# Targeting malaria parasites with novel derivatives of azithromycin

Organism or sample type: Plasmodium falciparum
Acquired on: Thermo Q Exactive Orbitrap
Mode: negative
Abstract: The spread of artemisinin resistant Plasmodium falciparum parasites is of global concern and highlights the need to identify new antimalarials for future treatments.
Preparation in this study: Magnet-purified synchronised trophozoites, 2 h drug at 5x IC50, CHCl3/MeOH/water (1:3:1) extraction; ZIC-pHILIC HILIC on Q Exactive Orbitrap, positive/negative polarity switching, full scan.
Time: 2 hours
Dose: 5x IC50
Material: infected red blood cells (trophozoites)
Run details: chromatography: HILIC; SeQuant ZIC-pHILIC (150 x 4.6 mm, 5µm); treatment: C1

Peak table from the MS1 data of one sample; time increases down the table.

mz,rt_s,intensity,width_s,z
1015.675,349,3.7e4,12,-
368.384,350,1.8e5,118,-
725.808,350,4.1e4,9,-
862.771,350,4.0e4,4,-
599.834,351,6.3e4,17,-
727.780,351,6.2e4,12,-
873.379,351,6.0e4,21,-
683.817,351,4.9e4,30,-
560.817,351,4.0e4,11,-
707.770,352,7.5e4,45,-
864.729,352,5.7e4,34,-
102.990,352,4.7e4,33,-
101.061,352,4.5e4,21,-
939.707,353,4.2e4,11,-
772.746,353,3.4e4,12,-
655.290,355,4.0e4,13,-
601.806,356,1.3e5,41,-
652.814,356,6.9e4,4,-
100.973,356,5.9e4,8,-
746.753,356,4.8e4,11,-
188.907,356,4.8e4,8,-
633.300,356,4.6e4,5,-
390.379,356,4.0e4,16,-
122.951,356,3.9e4,7,-
228.890,356,3.8e4,9,-
129.092,356,3.7e4,6,-
144.955,356,3.5e4,16,-
826.730,357,8.2e4,22,-
789.404,357,5.8e4,24,-
904.761,358,3.6e4,19,-
855.725,359,6.8e4,36,-
710.118,359,3.9e4,5,-
96.988,360,1.4e5,67,-
524.869,361,4.1e4,11,-
663.807,362,9.4e4,51,-
100.983,362,6.5e4,27,-
772.245,363,6.5e4,28,-
508.837,363,4.7e4,26,-
614.802,364,6.3e4,53,-
655.291,364,5.9e4,6,-
325.904,364,5.7e4,12,-
702.792,364,5.6e4,11,-
485.854,364,5.3e4,17,-
1089.635,364,5.2e4,10,-
898.213,364,4.7e4,4,-
789.782,364,4.6e4,12,-
738.113,364,4.3e4,27,-
154.994,364,4.1e4,9,-
725.807,364,3.9e4,10,-
451.878,364,3.6e4,10,-
882.780,364,3.6e4,12,-
694.807,365,9.4e4,38,-
91.639,365,5.8e4,71,-
124.972,365,3.7e4,7,-
820.780,365,3.6e4,13,-
758.773,366,7.2e4,19,-
730.783,366,4.3e4,8,-
91.177,366,3.5e4,18,-
145.979,367,8.4e4,105,-
810.530,367,5.0e4,16,-
739.263,368,6.6e4,11,-
822.753,368,6.2e4,12,-
176.976,368,6.2e4,9,-
798.800,368,5.6e4,8,-
727.778,368,5.1e4,8,-
732.500,368,4.1e4,9,-
116.935,368,4.0e4,9,-
792.745,368,3.9e4,8,-
842.762,368,3.7e4,6,-
242.948,369,5.3e4,8,-
580.816,369,4.7e4,5,-
108.996,369,3.5e4,11,-
895.366,370,4.6e4,18,-
972.682,370,4.1e4,5,-
188.911,370,3.8e4,5,-
100.998,370,3.7e4,12,-
100.974,371,4.4e4,13,-
188.973,371,3.8e4,12,-
686.781,371,3.6e4,19,-
116.935,372,4.5e4,9,-
348.022,372,3.9e4,11,-
401.370,373,1.8e5,125,-
420.878,373,5.6e4,6,-
267.233,374,5.5e4,15,-
314.918,374,4.8e4,25,-
342.135,374,3.4e4,7,-
158.991,375,5.7e4,45,-
652.814,375,5.0e4,11,-
944.020,375,4.2e4,13,-
134.047,376,7.0e4,9,-
190.055,376,3.9e4,8,-
201.125,377,2.2e5,12,1
129.056,377,7.4e4,10,-
221.093,377,4.1e4,7,-
1037.659,377,4.0e4,7,-
778.790,377,3.9e4,6,-
474.236,378,2.7e5,7,1
231.135,378,1.4e5,8,-
236.615,378,9.5e4,7,-
1142.618,378,4.4e4,8,-
235.109,378,3.9e4,6,-
932.692,379,4.3e4,27,-
919.700,379,4.1e4,6,-
251.104,380,4.7e4,7,-
292.047,381,1.9e5,8,1
248.058,381,1.5e5,6,-
419.994,381,1.1e5,9,-
138.056,381,9.1e4,8,-
525.958,381,8.7e4,5,-
314.029,381,8.4e4,7,-
565.950,381,4.6e4,9,-
147.066,381,3.5e4,8,-
354.022,382,1.2e5,8,-
459.986,382,5.4e4,7,-
270.065,382,5.2e4,5,-
308.126,382,5.1e4,9,-
813.734,382,4.7e4,13,-
332.040,382,4.0e4,8,-
376.031,382,3.6e4,7,-
228.956,383,1.4e5,118,-
666.281,383,7.9e4,55,-
548.827,383,4.7e4,17,-
116.935,383,4.2e4,6,-
1015.676,383,3.6e4,14,-
267.147,384,1.5e5,26,-
707.770,384,9.6e4,32,-
495.842,384,9.0e4,47,-
864.736,384,6.4e4,7,-
697.373,384,5.9e4,21,1
786.529,384,5.3e4,13,1
560.817,384,4.2e4,23,-
897.706,385,1.5e5,78,-
675.390,385,1.3e5,15,-
950.689,385,1.1e5,45,-
970.686,385,9.8e4,96,-
431.868,386,1.9e5,82,-
568.833,386,1.7e5,118,-
792.243,386,5.4e4,12,-
972.685,386,4.5e4,6,-
771.743,387,2.3e5,105,-
303.909,387,1.4e5,8,-
674.797,387,1.3e5,42,-
789.404,387,1.2e5,7,-
683.817,387,9.9e4,19,-
758.764,387,7.9e4,14,-
732.094,387,7.7e4,18,-
747.789,387,7.3e4,12,-
767.416,387,7.0e4,44,-
146.980,387,6.1e4,8,-
635.371,387,5.7e4,9,-
906.734,387,4.8e4,19,-
633.798,387,3.9e4,8,-
917.723,387,3.7e4,8,-
908.708,388,2.2e5,121,-
314.901,388,2.2e5,122,-
246.943,388,1.4e5,107,-
295.406,388,1.0e5,11,-
676.393,388,6.6e4,9,-
817.398,388,5.4e4,9,-
143.035,388,4.9e4,17,-
714.816,388,4.5e4,8,-
725.806,388,3.7e4,20,-
939.705,389,6.4e4,14,-
724.772,390,4.1e4,11,-
187.109,391,1.1e5,57,-
833.743,391,7.3e4,4,-
727.781,392,7.3e4,13,-
811.760,392,6.2e4,13,-
685.777,393,2.9e5,109,-
736.798,393,8.1e4,21,-
580.315,393,7.0e4,25,-
739.262,393,5.9e4,22,-
838.057,393,5.3e4,18,-
791.741,394,2.1e5,97,-
772.746,394,3.9e4,8,-
654.788,395,2.2e5,62,-
115.001,395,1.9e5,83,-
844.725,395,1.8e5,97,-
473.860,395,1.4e5,106,-
643.798,395,9.0e4,32,-
1003.670,395,8.8e4,10,-
719.264,395,8.7e4,17,-
780.760,395,8.1e4,68,-
992.690,395,7.8e4,23,-
792.540,395,5.7e4,7,-
853.753,395,5.1e4,10,-
773.533,395,4.8e4,19,-
325.904,396,6.6e4,9,-
746.758,396,5.8e4,6,-
873.378,396,5.8e4,6,-
124.972,396,3.9e4,16,-
752.768,396,3.6e4,6,-
167.961,397,4.8e4,14,-
453.850,398,1.7e5,114,-
760.752,398,9.2e4,30,-
789.404,398,8.4e4,8,-
599.834,398,6.6e4,5,-
1015.673,398,4.1e4,14,-
379.888,398,3.8e4,11,-
877.708,399,1.5e5,59,-
420.877,399,5.8e4,22,-
686.779,399,5.8e4,12,-
100.979,399,3.9e4,6,-
723.457,399,3.8e4,11,-
1098.654,400,1.3e5,117,-
716.789,400,8.7e4,8,-
905.559,400,4.1e4,23,-
145.971,400,4.1e4,6,-
789.782,400,3.9e4,8,-
610.825,402,1.1e5,52,-
931.694,402,8.1e4,118,-
719.764,402,7.6e4,24,-
560.317,402,7.0e4,18,-
702.792,402,3.6e4,15,-
738.759,403,2.9e5,102,-
1014.672,403,2.8e5,120,-
389.877,403,2.6e5,116,-
632.795,403,2.5e5,115,-
356.904,403,2.4e5,121,-
440.887,403,2.4e5,115,-
526.835,403,1.9e5,101,-
613.800,403,1.4e5,113,-
621.816,403,1.3e5,52,-
983.672,403,1.3e5,89,-
515.851,403,1.2e5,19,-
190.944,403,1.1e5,80,-
886.726,403,7.6e4,52,-
705.798,403,6.4e4,50,-
842.761,403,5.8e4,9,-
944.021,403,5.7e4,7,-
695.466,403,5.4e4,6,-
845.229,403,5.2e4,12,-
176.976,403,4.6e4,7,-
696.777,404,1.5e5,91,-
537.833,404,1.1e5,87,-
769.770,404,6.7e4,11,-
91.639,404,6.3e4,50,-
792.243,404,5.6e4,23,-
1036.654,405,2.3e5,103,-
504.860,405,6.9e4,8,-
1089.635,405,4.4e4,7,-
825.228,405,4.3e4,14,-
683.440,406,9.5e4,27,-
663.807,406,9.2e4,27,-
739.762,406,4.7e4,8,-
633.298,406,4.4e4,22,-
336.897,407,1.8e5,110,-
100.983,407,7.9e4,35,-
123.971,407,6.9e4,26,-
864.724,407,6.3e4,26,-
186.972,407,6.1e4,56,-
754.083,408,8.5e4,40,-
666.782,408,5.4e4,12,-
1037.656,408,3.6e4,6,-
961.691,408,3.5e4,17,-
85.027,408,3.5e4,10,-
813.734,409,6.8e4,24,-
893.771,409,5.4e4,8,-
862.770,409,4.0e4,6,-
661.451,409,3.8e4,11,-
135.971,409,3.6e4,9,-
459.327,409,3.5e4,28,-
641.824,410,7.8e4,17,-
686.279,410,6.1e4,10,-
866.717,410,6.0e4,8,-
557.842,411,1.0e5,17,-
283.119,411,8.0e4,5,-
485.854,411,5.6e4,35,-
873.380,411,4.9e4,14,-
188.922,411,4.5e4,45,-
188.968,411,4.0e4,8,-
100.997,411,3.8e4,10,-
228.969,411,3.7e4,8,-
242.948,411,3.6e4,5,-
590.815,412,1.8e5,112,-
504.861,412,5.2e4,5,-
146.980,413,5.6e4,22,-
524.870,413,3.7e4,8,-
101.061,413,3.4e4,7,-
802.742,414,1.8e5,105,-
354.053,414,7.0e4,12,-
648.119,414,6.3e4,4,-
972.682,414,4.0e4,12,-
100.973,414,3.6e4,7,-
749.761,415,7.9e4,47,-
948.726,415,4.1e4,22,-
185.971,416,9.1e4,110,-
201.125,416,5.7e4,9,-
308.126,416,3.8e4,12,-
313.918,417,7.4e4,34,-
898.210,417,4.0e4,11,-
906.736,418,4.9e4,8,-
724.773,418,3.6e4,6,-
230.936,419,9.9e4,98,-
655.291,419,5.3e4,7,-
727.780,419,4.5e4,9,-
207.954,420,1.2e5,89,-
250.940,420,1.1e5,109,-
822.751,420,6.3e4,11,-
789.779,420,5.0e4,20,-
742.546,421,7.6e4,42,1
769.771,421,6.2e4,10,-
630.833,421,6.1e4,6,-
809.787,421,4.3e4,8,-
160.912,421,4.1e4,5,-
108.996,421,3.8e4,4,-
526.837,422,1.4e5,22,-
167.058,422,4.5e4,8,-
207.139,422,3.9e4,4,-
873.671,423,6.0e4,6,-
1120.634,423,3.9e4,7,-
390.379,423,3.8e4,14,-
919.698,423,3.7e4,10,-
280.237,423,3.5e4,13,-
495.841,424,8.4e4,8,-
864.728,424,6.0e4,37,-
119.050,424,3.9e4,8,-
961.688,424,3.5e4,14,-
96.988,425,1.4e5,49,-
485.854,425,5.4e4,20,-
102.990,425,4.8e4,23,-
96.970,425,4.2e4,6,-
972.683,425,3.6e4,6,-
932.691,425,3.6e4,9,-
101.981,426,4.4e4,8,-
103.999,427,3.6e4,7,-
1003.670,428,5.3e4,22,-
714.816,428,3.5e4,6,-
811.762,429,4.9e4,7,-
767.415,430,6.5e4,9,-
311.169,430,5.0e4,14,-
145.971,430,3.5e4,4,-
250.145,431,4.3e4,12,-
878.209,431,4.1e4,8,-
672.825,431,3.9e4,7,-
599.833,432,8.0e4,6,-
834.589,432,3.5e4,10,-
1089.635,433,4.0e4,6,-
844.570,433,3.5e4,9,-
699.483,434,4.8e4,5,-
281.140,434,4.5e4,9,-
855.726,434,3.4e4,11,-
294.180,435,2.2e5,54,-
462.869,435,1.9e5,112,-
265.148,435,5.5e4,17,-
342.136,435,3.7e4,25,-
377.159,435,3.6e4,12,-
241.218,436,1.2e5,30,-
221.155,436,1.2e5,58,-
220.147,436,8.0e4,16,-
296.908,436,6.7e4,42,-
1015.676,436,4.8e4,10,-
199.171,437,1.1e5,22,-
160.077,437,4.1e4,9,-
133.066,437,3.8e4,13,-
96.988,438,1.2e5,9,-
763.561,438,8.7e4,29,-
729.536,439,4.6e4,16,-
239.202,439,4.4e4,6,-
381.203,440,2.0e5,59,-
277.145,440,1.7e5,25,-
182.010,440,9.8e4,45,-
282.252,440,9.4e4,8,-
222.086,440,8.3e4,14,-
630.833,440,7.1e4,8,-
386.182,440,7.0e4,5,-
623.348,440,6.3e4,5,-
208.954,440,6.1e4,36,-
773.533,440,3.6e4,15,-
652.790,440,1.2e5,16,-
238.109,440,1.0e5,32,-
328.156,440,5.0e4,6,-
129.092,441,8.6e4,22,-
152.072,441,8.2e4,13,-
747.240,441,7.0e4,5,-
235.170,441,5.1e4,25,-
157.123,442,2.1e5,29,-
728.532,442,1.5e5,13,-
112.986,442,1.2e5,21,-
236.106,442,1.1e5,46,-
269.249,442,9.9e4,31,-
91.022,443,2.4e5,10,-
110.025,443,2.0e5,7,-
267.233,443,1.6e5,3,-
227.092,443,1.6e5,9,-
227.129,443,1.5e5,13,-
248.080,443,1.0e5,4,-
569.264,443,9.7e4,8,-
239.140,444,1.7e5,42,-
186.114,444,1.0e5,3,-
123.902,445,2.6e5,21,-
183.103,445,2.4e5,5,-
260.129,445,1.8e5,8,-
207.150,447,1.9e5,6,-
112.833,447,1.6e5,5,-
281.152,447,1.5e5,6,-
325.179,447,1.3e5,7,-
173.082,447,1.2e5,5,-
92.067,447,9.1e4,9,-
185.082,448,2.9e5,5,-
